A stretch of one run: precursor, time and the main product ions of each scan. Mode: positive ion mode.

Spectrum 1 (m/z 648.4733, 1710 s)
91.055 : 279 / 95.086 : 446 / 97.065 : 1821 / 99.081 : 4321 / 100.084 : 296 / 101.060 : 1105 / 101.097 : 1736 / 103.076 : 934 / 105.034 : 1428 / 108.086 : 1847 / 109.101 : 312 / 113.060 : 2847 / 115.076 : 7202 / 116.079 : 459 / 117.091 : 10000 / 118.095 : 657 / 121.065 : 351 / 123.116 : 283 / 125.000 : 368 / 133.086 : 2292 / 149.023 : 787 / 157.122 : 2296 / 158.125 : 271 / 159.137 : 313 / 173.059 : 624 / 175.076 : 585 / 175.133 : 3079 / 176.136 : 354 / 177.112 : 476 / 227.200 : 850 / 233.174 : 506 / 256.299 : 349 / 307.263 : 458 / 316.321 : 679 / 516.404 : 334

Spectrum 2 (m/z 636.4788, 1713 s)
89.060 : 5679 / 91.055 : 460 / 95.086 : 739 / 97.065 : 1152 / 99.081 : 2351 / 101.060 : 876 / 101.097 : 1461 / 103.076 : 388 / 105.034 : 1493 / 108.086 : 1558 / 109.102 : 352 / 113.060 : 3201 / 115.076 : 5117 / 116.079 : 417 / 117.091 : 8677 / 118.095 : 569 / 121.065 : 419 / 123.117 : 322 / 125.000 : 1078 / 133.086 : 3164 / 149.023 : 1743 / 157.122 : 2325 / 159.138 : 338 / 165.091 : 320 / 169.026 : 400 / 173.060 : 484 / 175.133 : 3347 / 177.112 : 411 / 227.200 : 1284 / 233.174 : 1160 / 241.179 : 389 / 247.206 : 409 / 307.263 : 458 / 367.268 : 343 / 447.297 : 305 / 634.421 : 10000

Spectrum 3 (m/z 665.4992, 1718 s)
97.065 : 374 / 99.081 : 983 / 101.060 : 211 / 101.097 : 446 / 108.086 : 771 / 113.060 : 481 / 115.076 : 2084 / 117.091 : 3752 / 118.095 : 209 / 133.086 : 531 / 157.122 : 969 / 175.133 : 1541 / 233.174 : 352 / 359.027 : 276 / 663.428 : 10000

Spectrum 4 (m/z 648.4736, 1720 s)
95.086 : 206 / 97.065 : 1808 / 99.081 : 4270 / 100.084 : 210 / 101.060 : 839 / 101.097 : 1772 / 105.034 : 617 / 108.086 : 2225 / 113.060 : 1268 / 115.076 : 7734 / 116.079 : 476 / 117.091 : 10000 / 118.095 : 757 / 133.086 : 1379 / 157.122 : 2324 / 159.137 : 460 / 175.133 : 2834 / 227.200 : 503 / 233.174 : 468

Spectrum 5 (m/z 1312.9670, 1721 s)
91.055 : 282 / 95.050 : 417 / 97.065 : 381 / 99.081 : 367 / 105.034 : 3513 / 105.070 : 234 / 106.037 : 255 / 109.065 : 302 / 113.060 : 10000 / 114.063 : 688 / 115.076 : 699 / 117.091 : 852 / 121.101 : 277 / 123.117 : 223 / 133.086 : 1764 / 135.081 : 265 / 139.075 : 268 / 145.065 : 207 / 149.060 : 436 / 149.096 : 247 / 151.076 : 367 / 151.112 : 216 / 153.091 : 416 / 167.070 : 469 / 169.101 : 320 / 173.060 : 1169 / 175.075 : 504 / 179.107 : 316 / 185.096 : 234 / 189.091 : 204 / 195.080 : 309 / 197.096 : 213 / 203.107 : 206 / 219.101 : 243 / 239.128 : 232 / 249.042 : 216

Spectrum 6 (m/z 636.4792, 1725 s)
89.060 : 5767 / 90.063 : 273 / 95.086 : 573 / 97.065 : 947 / 99.045 : 323 / 99.081 : 1898 / 101.060 : 933 / 101.097 : 1034 / 103.076 : 500 / 105.034 : 1173 / 107.086 : 298 / 108.086 : 1241 / 109.102 : 455 / 113.060 : 2837 / 115.076 : 4473 / 116.079 : 270 / 117.091 : 7075 / 118.095 : 477 / 121.065 : 412 / 121.101 : 273 / 125.000 : 1211 / 133.086 : 3433 / 149.023 : 1005 / 151.097 : 616 / 157.086 : 286 / 157.122 : 1741 / 159.138 : 298 / 169.026 : 484 / 173.060 : 470 / 175.133 : 2815 / 176.136 : 316 / 177.113 : 450 / 227.200 : 936 / 233.175 : 850 / 247.205 : 410 / 634.422 : 10000

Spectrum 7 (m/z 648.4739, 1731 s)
95.086 : 338 / 97.065 : 2147 / 99.081 : 3909 / 101.060 : 878 / 101.097 : 1490 / 105.034 : 500 / 108.086 : 1678 / 113.060 : 1241 / 115.076 : 7329 / 116.079 : 402 / 117.091 : 10000 / 118.094 : 713 / 133.086 : 1135 / 149.024 : 421 / 157.122 : 2321 / 173.060 : 201 / 175.133 : 2644 / 227.201 : 470 / 233.176 : 498 / 256.300 : 875

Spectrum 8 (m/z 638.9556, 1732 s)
89.060 : 2263 / 95.086 : 313 / 97.065 : 306 / 99.081 : 460 / 101.060 : 411 / 101.097 : 209 / 105.034 : 363 / 108.086 : 246 / 109.102 : 249 / 113.060 : 1157 / 115.076 : 920 / 117.091 : 1804 / 133.086 : 1367 / 149.023 : 562 / 157.122 : 388 / 171.138 : 2788 / 175.133 : 630 / 227.200 : 10000 / 269.210 : 276 / 389.250 : 264 / 447.291 : 247 / 505.335 : 229

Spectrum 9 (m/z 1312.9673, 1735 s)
91.055 : 274 / 95.050 : 533 / 97.065 : 498 / 99.081 : 649 / 105.034 : 3782 / 105.070 : 221 / 106.037 : 202 / 107.086 : 278 / 109.065 : 317 / 113.060 : 10000 / 114.063 : 585 / 115.076 : 1252 / 117.070 : 219 / 117.091 : 1517 / 121.101 : 271 / 123.117 : 316 / 133.086 : 1696 / 135.081 : 302 / 139.076 : 218 / 145.065 : 203 / 149.060 : 332 / 149.096 : 225 / 151.076 : 311 / 153.091 : 255 / 167.070 : 527 / 169.101 : 382 / 171.117 : 239 / 173.060 : 1127 / 175.075 : 518 / 177.112 : 273 / 179.106 : 237 / 185.096 : 313 / 195.081 : 284 / 239.128 : 204

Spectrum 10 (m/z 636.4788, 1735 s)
89.060 : 3152 / 95.086 : 329 / 97.065 : 421 / 99.081 : 744 / 101.060 : 413 / 101.096 : 379 / 103.076 : 336 / 105.034 : 634 / 108.086 : 620 / 109.101 : 254 / 113.060 : 1666 / 115.076 : 1768 / 117.091 : 2854 / 118.095 : 234 / 121.065 : 221 / 125.000 : 825 / 133.086 : 1714 / 149.023 : 711 / 157.122 : 649 / 169.026 : 304 / 175.133 : 1000 / 177.112 : 211 / 227.201 : 592 / 233.174 : 239 / 244.264 : 214 / 247.206 : 336 / 634.422 : 10000

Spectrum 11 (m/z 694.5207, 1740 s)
97.065 : 710 / 99.081 : 1345 / 101.060 : 1322 / 101.097 : 539 / 103.076 : 419 / 105.034 : 1147 / 108.086 : 836 / 109.101 : 506 / 111.044 : 2021 / 113.060 : 3323 / 115.076 : 3462 / 117.091 : 4731 / 118.095 : 373 / 125.000 : 1260 / 129.055 : 1385 / 129.091 : 564 / 130.159 : 764 / 133.086 : 2300 / 147.065 : 371 / 149.023 : 10000 / 150.026 : 860 / 157.086 : 5420 / 157.122 : 1289 / 158.089 : 536 / 167.034 : 1656 / 169.026 : 739 / 173.060 : 616 / 175.075 : 385 / 175.097 : 1039 / 175.133 : 2024 / 177.113 : 367 / 227.201 : 1013 / 233.174 : 577 / 307.262 : 343 / 636.318 : 420 / 692.462 : 1010

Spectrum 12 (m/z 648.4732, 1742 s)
92.044 : 222 / 95.086 : 668 / 97.065 : 2092 / 99.081 : 4141 / 100.084 : 538 / 101.060 : 774 / 101.097 : 1641 / 103.076 : 549 / 105.034 : 680 / 108.086 : 1348 / 113.060 : 1835 / 115.076 : 8003 / 116.079 : 651 / 117.091 : 10000 / 118.095 : 517 / 133.086 : 1564 / 149.023 : 558 / 157.122 : 2007 / 158.126 : 209 / 173.060 : 287 / 175.133 : 2546 / 176.137 : 282 / 227.200 : 919 / 233.175 : 581 / 256.300 : 439

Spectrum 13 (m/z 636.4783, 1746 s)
89.060 : 3115 / 95.086 : 338 / 97.065 : 410 / 99.081 : 780 / 101.060 : 476 / 101.097 : 402 / 103.076 : 234 / 105.034 : 572 / 108.086 : 432 / 109.102 : 222 / 111.044 : 239 / 113.060 : 1500 / 115.076 : 1798 / 117.091 : 2981 / 121.065 : 393 / 125.000 : 694 / 129.055 : 316 / 133.086 : 1823 / 147.080 : 205 / 149.023 : 1057 / 157.086 : 397 / 157.122 : 734 / 165.091 : 224 / 169.026 : 247 / 173.060 : 223 / 175.133 : 1068 / 177.112 : 250 / 227.200 : 698 / 233.175 : 324 / 247.205 : 463 / 291.233 : 319 / 307.263 : 212 / 373.183 : 209 / 634.421 : 10000

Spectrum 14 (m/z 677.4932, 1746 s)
95.086 : 623 / 97.065 : 1759 / 99.081 : 3146 / 101.060 : 1125 / 101.096 : 1325 / 103.076 : 2121 / 104.079 : 685 / 105.034 : 1435 / 108.086 : 1691 / 109.102 : 516 / 113.060 : 3178 / 115.076 : 6387 / 116.079 : 507 / 117.091 : 8476 / 118.095 : 484 / 121.065 : 935 / 125.000 : 800 / 133.086 : 3801 / 147.080 : 511 / 147.101 : 511 / 149.024 : 1136 / 149.096 : 666 / 157.122 : 2334 / 165.091 : 486 / 175.133 : 2855 / 177.112 : 753 / 227.200 : 9920 / 228.204 : 10000 / 229.207 : 4731 / 230.210 : 1531 / 233.174 : 601 / 247.205 : 1366 / 272.295 : 975 / 291.233 : 960 / 307.263 : 435 / 477.266 : 445

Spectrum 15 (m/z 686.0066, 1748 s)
95.086 : 323 / 97.065 : 339 / 99.081 : 494 / 101.096 : 237 / 103.076 : 914 / 108.086 : 332 / 113.060 : 588 / 115.076 : 1543 / 117.091 : 2347 / 133.086 : 975 / 149.023 : 469 / 157.122 : 516 / 171.138 : 583 / 175.133 : 770 / 225.185 : 585 / 227.200 : 6660 / 228.204 : 1096 / 241.180 : 740 / 255.232 : 10000 / 256.235 : 1750

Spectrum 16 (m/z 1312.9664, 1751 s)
91.054 : 257 / 95.050 : 519 / 97.065 : 471 / 99.081 : 634 / 105.034 : 3430 / 106.037 : 223 / 107.086 : 234 / 109.065 : 285 / 113.060 : 10000 / 114.063 : 662 / 115.076 : 1191 / 117.091 : 1448 / 121.101 : 295 / 123.117 : 226 / 131.086 : 201 / 133.086 : 1658 / 135.081 : 259 / 139.075 : 242 / 149.060 : 250 / 151.075 : 264 / 151.111 : 226 / 153.091 : 351 / 167.070 : 420 / 169.101 : 342 / 171.117 : 228 / 173.060 : 1041 / 175.075 : 492 / 177.112 : 238 / 179.107 : 247 / 185.096 : 210 / 195.081 : 336 / 219.101 : 224 / 239.128 : 200

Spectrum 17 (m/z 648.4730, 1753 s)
95.086 : 468 / 97.065 : 2096 / 99.081 : 3933 / 101.060 : 891 / 101.097 : 1556 / 103.076 : 410 / 105.034 : 799 / 108.086 : 1617 / 113.060 : 2129 / 115.076 : 7822 / 116.079 : 483 / 117.091 : 10000 / 118.095 : 600 / 121.065 : 210 / 133.086 : 1571 / 149.023 : 316 / 157.122 : 2443 / 173.059 : 380 / 175.074 : 217 / 175.133 : 2263 / 176.136 : 332 / 177.111 : 345 / 227.200 : 1074 / 233.175 : 701 / 272.294 : 217

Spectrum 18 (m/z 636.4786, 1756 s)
89.060 : 3645 / 93.070 : 245 / 95.086 : 355 / 97.065 : 365 / 99.045 : 219 / 99.081 : 735 / 101.060 : 394 / 101.097 : 368 / 105.034 : 587 / 107.086 : 223 / 108.086 : 441 / 109.101 : 286 / 113.060 : 1526 / 115.076 : 1628 / 116.144 : 224 / 117.091 : 2578 / 118.094 : 243 / 121.065 : 556 / 125.000 : 728 / 129.055 : 257 / 130.159 : 441 / 133.086 : 2197 / 135.080 : 223 / 149.023 : 967 / 149.096 : 207 / 157.086 : 419 / 157.122 : 659 / 165.091 : 254 / 169.026 : 285 / 175.133 : 798 / 177.113 : 250 / 227.200 : 930 / 233.175 : 348 / 247.206 : 563 / 291.233 : 531 / 634.422 : 10000

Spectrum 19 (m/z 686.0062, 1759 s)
95.086 : 664 / 97.065 : 723 / 99.044 : 911 / 99.081 : 1315 / 101.096 : 565 / 103.076 : 2444 / 108.086 : 769 / 109.101 : 536 / 113.060 : 935 / 115.076 : 3411 / 116.079 : 209 / 117.091 : 5249 / 118.094 : 391 / 133.086 : 1714 / 147.101 : 361 / 149.023 : 531 / 157.122 : 1135 / 161.132 : 524 / 171.137 : 529 / 175.133 : 1581 / 197.154 : 210 / 225.185 : 1769 / 227.200 : 4517 / 228.203 : 536 / 233.174 : 463 / 241.179 : 4871 / 242.182 : 876 / 255.232 : 10000 / 256.234 : 1624 / 359.027 : 219

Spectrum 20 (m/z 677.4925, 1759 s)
97.065 : 990 / 99.081 : 1917 / 101.060 : 456 / 101.097 : 444 / 103.076 : 1440 / 104.079 : 560 / 108.086 : 811 / 113.060 : 716 / 115.076 : 3668 / 117.091 : 4004 / 121.065 : 642 / 133.086 : 2655 / 147.080 : 436 / 149.096 : 354 / 157.122 : 1088 / 165.090 : 413 / 175.133 : 1518 / 227.200 : 9019 / 228.204 : 10000 / 229.206 : 5068 / 230.210 : 1354 / 247.205 : 1357 / 291.232 : 1062 / 477.266 : 347

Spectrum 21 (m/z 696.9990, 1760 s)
97.065 : 396 / 99.081 : 576 / 101.097 : 300 / 103.076 : 1042 / 105.034 : 222 / 108.086 : 497 / 111.044 : 217 / 113.060 : 710 / 115.076 : 1810 / 117.091 : 3193 / 118.095 : 221 / 125.000 : 287 / 133.086 : 464 / 149.023 : 1216 / 157.086 : 681 / 157.122 : 640 / 175.133 : 1263 / 227.200 : 10000 / 233.174 : 292 / 313.197 : 219 / 331.209 : 247 / 389.250 : 585 / 447.293 : 737 / 505.335 : 609 / 563.376 : 590 / 621.418 : 441 / 679.456 : 435 / 694.425 : 370 / 695.425 : 394

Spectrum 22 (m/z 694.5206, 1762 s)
97.065 : 1271 / 99.081 : 2253 / 101.060 : 518 / 101.096 : 1024 / 105.034 : 447 / 108.086 : 2361 / 111.044 : 1026 / 113.060 : 1307 / 115.076 : 6289 / 116.079 : 375 / 117.091 : 10000 / 118.095 : 516 / 125.000 : 448 / 129.055 : 511 / 129.091 : 412 / 133.086 : 1052 / 149.023 : 5098 / 150.027 : 401 / 157.086 : 2974 / 157.122 : 2649 / 158.126 : 290 / 159.138 : 440 / 167.034 : 742 / 175.096 : 460 / 175.133 : 4141 / 176.136 : 338 / 227.200 : 461 / 233.174 : 1433 / 309.227 : 276 / 367.269 : 302 / 447.291 : 353 / 505.333 : 475 / 563.375 : 324 / 621.416 : 353 / 636.314 : 414 / 692.456 : 382

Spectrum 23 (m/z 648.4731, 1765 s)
95.086 : 583 / 97.065 : 1622 / 98.984 : 241 / 99.045 : 243 / 99.081 : 4241 / 100.084 : 217 / 101.060 : 1223 / 101.096 : 1509 / 103.076 : 538 / 105.034 : 1321 / 107.086 : 220 / 108.086 : 2103 / 109.065 : 212 / 109.101 : 255 / 113.060 : 3005 / 115.076 : 6958 / 116.079 : 228 / 117.091 : 10000 / 118.094 : 683 / 121.065 : 296 / 131.070 : 257 / 133.086 : 2423 / 149.023 : 855 / 157.122 : 2568 / 159.138 : 280 / 173.060 : 634 / 175.075 : 362 / 175.133 : 2869 / 177.112 : 626 / 227.201 : 1171 / 233.174 : 354 / 307.263 : 242 / 516.402 : 328 / 588.520 : 238 / 632.549 : 332

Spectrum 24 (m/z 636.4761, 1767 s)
89.060 : 1004 / 113.060 : 364 / 115.076 : 226 / 117.091 : 333 / 133.086 : 493 / 634.422 : 10000

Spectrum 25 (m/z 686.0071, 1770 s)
95.086 : 222 / 97.065 : 591 / 99.081 : 1302 / 101.060 : 277 / 101.097 : 534 / 103.076 : 364 / 105.034 : 232 / 108.086 : 620 / 113.060 : 794 / 115.076 : 3433 / 116.079 : 265 / 117.091 : 4768 / 118.094 : 352 / 133.086 : 1039 / 149.023 : 372 / 157.122 : 1039 / 171.138 : 622 / 175.133 : 1621 / 176.136 : 212 / 225.185 : 372 / 227.200 : 2559 / 228.204 : 413 / 233.175 : 468 / 241.179 : 347 / 255.232 : 10000 / 256.235 : 1782 / 447.291 : 224

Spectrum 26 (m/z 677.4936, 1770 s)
97.065 : 2285 / 99.081 : 4014 / 101.060 : 762 / 101.097 : 1362 / 103.076 : 574 / 105.034 : 465 / 108.086 : 1489 / 113.060 : 1678 / 115.076 : 7907 / 116.079 : 208 / 117.091 : 10000 / 118.095 : 633 / 121.065 : 706 / 133.086 : 2665 / 147.080 : 453 / 149.023 : 208 / 157.122 : 2918 / 165.091 : 207 / 175.133 : 2897 / 176.136 : 206 / 177.113 : 233 / 227.200 : 3043 / 228.204 : 1881 / 229.207 : 1187 / 233.175 : 500 / 247.206 : 912 / 291.231 : 688

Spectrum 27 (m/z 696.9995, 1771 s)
97.065 : 739 / 99.081 : 1456 / 101.060 : 506 / 101.097 : 800 / 103.076 : 961 / 105.034 : 545 / 108.086 : 853 / 111.044 : 203 / 113.060 : 1284 / 115.076 : 3291 / 117.091 : 5806 / 118.094 : 526 / 125.000 : 470 / 130.159 : 577 / 133.086 : 955 / 149.023 : 1478 / 157.086 : 514 / 157.122 : 1218 / 175.133 : 2245 / 227.200 : 10000 / 233.175 : 654 / 331.209 : 404 / 389.250 : 967 / 390.255 : 319 / 447.291 : 1282 / 505.333 : 1096 / 563.378 : 1014 / 564.377 : 381 / 621.416 : 628 / 622.423 : 339 / 679.462 : 702

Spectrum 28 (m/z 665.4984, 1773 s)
95.086 : 901 / 97.065 : 1663 / 99.081 : 2502 / 101.060 : 894 / 101.097 : 1256 / 103.076 : 834 / 105.034 : 1674 / 108.086 : 1776 / 109.101 : 556 / 113.060 : 4153 / 115.076 : 6396 / 117.091 : 10000 / 118.095 : 740 / 121.065 : 717 / 133.086 : 3130 / 135.117 : 615 / 149.023 : 1326 / 157.122 : 2347 / 159.138 : 583 / 167.055 : 999 / 171.138 : 2585 / 173.060 : 639 / 175.133 : 4180 / 225.043 : 800 / 227.200 : 1476 / 233.174 : 1218 / 239.095 : 773 / 285.009 : 1078 / 299.060 : 646 / 316.320 : 1520 / 359.028 : 3372 / 439.205 : 1104 / 440.206 : 615 / 495.266 : 2025 / 496.272 : 905 / 663.428 : 1117

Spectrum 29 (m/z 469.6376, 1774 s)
99.045 : 882 / 99.081 : 1127 / 101.060 : 2081 / 103.076 : 2113 / 104.107 : 4451 / 105.034 : 670 / 109.102 : 1514 / 113.060 : 1698 / 115.076 : 1849 / 116.053 : 887 / 117.091 : 2988 / 125.096 : 786 / 127.112 : 1521 / 129.055 : 944 / 131.034 : 630 / 133.086 : 5942 / 149.023 : 2039 / 157.086 : 737 / 171.138 : 1556 / 174.072 : 641 / 175.133 : 800 / 177.113 : 1204 / 184.073 : 6895 / 225.185 : 1449 / 227.201 : 10000 / 228.204 : 6636 / 229.207 : 4077 / 230.209 : 710 / 241.179 : 952 / 257.959 : 626 / 264.064 : 718 / 299.258 : 4019 / 300.262 : 719 / 304.097 : 858 / 362.139 : 999 / 453.385 : 2180

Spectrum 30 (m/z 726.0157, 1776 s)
101.060 : 1902 / 103.076 : 1450 / 105.034 : 3936 / 108.086 : 1002 / 109.102 : 1120 / 113.060 : 10000 / 114.063 : 734 / 115.076 : 5352 / 116.144 : 2188 / 117.091 : 7930 / 121.101 : 786 / 125.000 : 831 / 133.086 : 5566 / 149.023 : 1857 / 157.122 : 2073 / 171.138 : 4800 / 173.060 : 1849 / 175.133 : 3496 / 177.112 : 832 / 222.018 : 760 / 227.200 : 3862 / 233.174 : 1003 / 255.232 : 8257 / 259.169 : 736 / 307.263 : 1025 / 316.321 : 1199 / 332.315 : 797 / 333.318 : 766 / 389.251 : 1372 / 439.161 : 1036 / 447.293 : 1655 / 505.334 : 1404 / 563.377 : 1340 / 621.419 : 1367 / 679.460 : 1115 / 723.479 : 804

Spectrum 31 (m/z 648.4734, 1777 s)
91.055 : 418 / 92.037 : 484 / 95.086 : 483 / 97.065 : 1895 / 99.045 : 356 / 99.081 : 4270 / 101.060 : 1356 / 101.097 : 1738 / 103.076 : 464 / 105.034 : 2072 / 107.086 : 294 / 108.086 : 1138 / 109.101 : 498 / 113.060 : 5010 / 115.076 : 6665 / 117.091 : 10000 / 118.095 : 502 / 119.086 : 347 / 121.065 : 450 / 121.101 : 312 / 125.000 : 788 / 133.086 : 3311 / 147.102 : 310 / 149.023 : 1071 / 157.122 : 2434 / 159.137 : 372 / 173.060 : 1017 / 175.075 : 754 / 175.133 : 3105 / 177.112 : 339 / 219.101 : 294 / 227.200 : 898 / 307.263 : 449 / 316.320 : 2039 / 516.404 : 898 / 517.406 : 320

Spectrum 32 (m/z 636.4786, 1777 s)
89.060 : 4304 / 93.070 : 220 / 95.086 : 246 / 97.065 : 236 / 99.081 : 356 / 101.060 : 244 / 103.076 : 207 / 105.034 : 448 / 107.086 : 206 / 109.101 : 253 / 113.060 : 1313 / 115.076 : 801 / 117.091 : 1196 / 121.065 : 701 / 125.000 : 522 / 131.071 : 216 / 133.086 : 2440 / 135.081 : 202 / 147.081 : 431 / 149.023 : 823 / 149.096 : 226 / 149.133 : 201 / 157.086 : 401 / 157.123 : 262 / 165.091 : 458 / 175.133 : 500 / 177.113 : 281 / 227.201 : 470 / 247.206 : 952 / 248.209 : 244 / 291.232 : 730 / 634.422 : 10000

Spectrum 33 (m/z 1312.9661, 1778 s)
91.055 : 319 / 95.050 : 556 / 97.065 : 217 / 99.081 : 280 / 105.034 : 3577 / 105.070 : 259 / 107.086 : 264 / 109.065 : 346 / 113.060 : 10000 / 114.063 : 689 / 115.076 : 409 / 117.070 : 207 / 117.091 : 635 / 121.102 : 237 / 123.117 : 203 / 133.086 : 1722 / 135.081 : 276 / 139.076 : 234 / 145.065 : 201 / 149.060 : 369 / 149.096 : 217 / 151.076 : 288 / 151.112 : 217 / 153.091 : 293 / 167.070 : 499 / 169.101 : 355 / 171.117 : 288 / 173.060 : 1210 / 175.076 : 489 / 177.113 : 254 / 179.107 : 200 / 185.096 : 314 / 195.080 : 207 / 197.096 : 207 / 219.101 : 288 / 239.128 : 222

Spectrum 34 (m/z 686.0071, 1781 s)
95.086 : 261 / 97.065 : 560 / 99.081 : 908 / 101.096 : 304 / 108.086 : 460 / 113.060 : 547 / 115.076 : 2590 / 117.091 : 3384 / 118.094 : 242 / 133.086 : 1055 / 149.023 : 266 / 157.122 : 900 / 171.138 : 681 / 175.133 : 1346 / 227.200 : 1516 / 228.204 : 328 / 233.174 : 343 / 241.181 : 239 / 255.232 : 10000 / 256.235 : 1694 / 316.320 : 378

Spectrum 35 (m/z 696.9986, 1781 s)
97.066 : 775 / 99.081 : 1541 / 101.060 : 700 / 101.097 : 654 / 103.076 : 1089 / 105.034 : 571 / 108.086 : 927 / 111.044 : 673 / 113.060 : 1940 / 115.076 : 3860 / 116.079 : 341 / 117.091 : 5786 / 118.095 : 577 / 125.000 : 729 / 129.055 : 418 / 130.159 : 2727 / 133.086 : 1335 / 149.023 : 3264 / 150.027 : 559 / 157.086 : 1598 / 157.122 : 1331 / 158.090 : 290 / 169.026 : 470 / 175.096 : 284 / 175.133 : 2202 / 227.200 : 10000 / 233.175 : 587 / 331.209 : 523 / 389.251 : 1018 / 447.291 : 955 / 505.336 : 1123 / 563.375 : 977 / 564.378 : 284 / 621.422 : 667 / 679.456 : 373

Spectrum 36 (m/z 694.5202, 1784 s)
97.065 : 1254 / 99.081 : 2264 / 101.060 : 707 / 101.096 : 1091 / 105.034 : 453 / 108.086 : 1370 / 111.044 : 706 / 113.060 : 1512 / 115.076 : 6279 / 116.079 : 398 / 117.091 : 10000 / 118.095 : 710 / 125.000 : 445 / 129.054 : 500 / 130.159 : 3000 / 133.086 : 1031 / 149.023 : 3650 / 150.027 : 305 / 157.086 : 1830 / 157.122 : 2571 / 159.138 : 487 / 167.034 : 555 / 169.026 : 289 / 175.133 : 3774 / 176.136 : 332 / 227.200 : 383 / 233.174 : 1143 / 251.185 : 267 / 367.269 : 309 / 389.248 : 384 / 447.293 : 420 / 505.333 : 408 / 563.373 : 344 / 621.416 : 273 / 679.456 : 316 / 692.459 : 338

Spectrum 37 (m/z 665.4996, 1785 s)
95.086 : 1382 / 97.065 : 1382 / 99.081 : 2646 / 101.060 : 1181 / 101.097 : 1182 / 103.076 : 1010 / 105.034 : 2134 / 107.086 : 609 / 108.086 : 1929 / 109.101 : 620 / 113.060 : 5518 / 115.076 : 6665 / 117.091 : 10000 / 118.095 : 763 / 121.065 : 649 / 133.086 : 3535 / 149.024 : 1486 / 157.122 : 2805 / 167.056 : 1099 / 171.138 : 4065 / 173.060 : 1089 / 175.133 : 3945 / 225.043 : 1108 / 227.201 : 1680 / 233.175 : 1081 / 239.095 : 931 / 285.009 : 1187 / 299.062 : 1172 / 316.321 : 663 / 323.258 : 700 / 359.028 : 4243 / 389.250 : 652 / 439.210 : 1190 / 495.265 : 2710 / 496.266 : 1210 / 663.433 : 764

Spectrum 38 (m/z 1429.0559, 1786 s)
99.081 : 1116 / 105.034 : 3247 / 106.037 : 217 / 107.086 : 325 / 109.065 : 402 / 109.101 : 284 / 113.060 : 10000 / 114.063 : 704 / 115.076 : 2076 / 117.091 : 2629 / 118.094 : 209 / 119.086 : 214 / 121.101 : 319 / 123.117 : 241 / 133.086 : 1678 / 145.064 : 297 / 149.060 : 474 / 149.096 : 275 / 151.075 : 298 / 151.112 : 249 / 153.091 : 365 / 157.122 : 288 / 167.071 : 556 / 169.101 : 336 / 173.060 : 1208 / 175.075 : 596 / 175.133 : 251 / 177.112 : 207 / 179.106 : 207 / 185.097 : 258 / 195.080 : 316 / 197.095 : 242 / 215.107 : 205 / 219.101 : 279 / 239.127 : 250 / 249.041 : 246

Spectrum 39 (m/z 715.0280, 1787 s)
99.081 : 319 / 103.076 : 1117 / 113.060 : 285 / 115.076 : 934 / 117.091 : 1526 / 133.086 : 322 / 147.101 : 264 / 149.023 : 390 / 157.122 : 332 / 175.133 : 519 / 227.200 : 10000 / 228.204 : 782 / 255.231 : 565

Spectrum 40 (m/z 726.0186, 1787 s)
101.060 : 771 / 101.096 : 682 / 103.076 : 397 / 105.034 : 841 / 108.086 : 1510 / 109.101 : 220 / 113.060 : 2532 / 115.076 : 5723 / 116.079 : 540 / 117.091 : 10000 / 118.095 : 858 / 133.086 : 1614 / 149.023 : 360 / 157.122 : 2277 / 171.138 : 1243 / 173.060 : 466 / 173.117 : 219 / 175.133 : 3545 / 176.136 : 414 / 227.200 : 1262 / 233.174 : 934 / 255.231 : 3298 / 256.235 : 356 / 313.197 : 516 / 331.209 : 352 / 389.250 : 1719 / 439.163 : 453 / 447.292 : 1864 / 448.296 : 439 / 505.334 : 1772 / 506.335 : 459 / 563.378 : 1483 / 564.379 : 431 / 621.418 : 1549 / 679.460 : 1262 / 680.459 : 370

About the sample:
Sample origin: Theonella swinhoei
Acquired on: Q Exactive
Strain: yellow chemotype
Project: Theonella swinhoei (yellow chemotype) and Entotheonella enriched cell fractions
